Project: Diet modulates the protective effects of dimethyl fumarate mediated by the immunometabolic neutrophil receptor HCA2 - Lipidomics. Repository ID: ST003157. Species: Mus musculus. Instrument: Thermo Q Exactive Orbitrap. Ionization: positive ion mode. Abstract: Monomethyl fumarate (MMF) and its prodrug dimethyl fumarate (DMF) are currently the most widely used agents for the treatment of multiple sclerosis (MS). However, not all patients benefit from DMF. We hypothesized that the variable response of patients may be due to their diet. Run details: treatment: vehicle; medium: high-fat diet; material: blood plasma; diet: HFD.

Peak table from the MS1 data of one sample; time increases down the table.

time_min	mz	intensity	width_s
7.20	603.435	2.0e5	27
7.20	748.518	1.9e5	19
7.20	656.461	1.8e5	13
7.20	737.579	1.7e5	13
7.20	625.416	1.6e5	23
7.24	1105.695	4.5e5	10
7.24	693.527	4.4e5	31
7.24	1175.700	2.7e5	8
7.24	834.476	2.2e5	9
7.24	553.388	1.9e5	8
7.24	1478.071	1.8e5	11
7.24	716.521	1.7e5	25
7.24	843.657	1.6e5	11
7.27	844.505	2.0e6	12
7.27	1153.718	5.0e5	12
7.27	792.493	4.1e5	10
7.27	861.494	3.7e5	25
7.27	1083.713	3.3e5	12
7.27	796.583	3.2e5	15
7.27	980.486	2.4e5	17
7.27	851.596	1.7e5	30
7.31	769.555	1.2e6	17
7.31	858.523	3.6e5	15
7.31	829.678	3.3e5	20
7.31	718.498	3.1e5	20
7.31	1090.743	1.9e5	10
7.35	812.520	5.7e5	13
7.35	913.501	2.0e5	8
7.37	920.537	7.6e6	14
7.37	774.563	5.9e6	13
7.37	630.445	4.4e6	16
7.37	868.522	2.6e6	14
7.37	1682.111	1.9e6	14
7.37	988.524	1.2e6	14
7.37	796.545	1.1e6	17
7.37	937.525	9.7e5	14
7.37	910.507	8.0e5	14
7.37	1056.511	6.3e5	16
7.37	934.552	4.6e5	14
7.37	1124.499	3.8e5	16
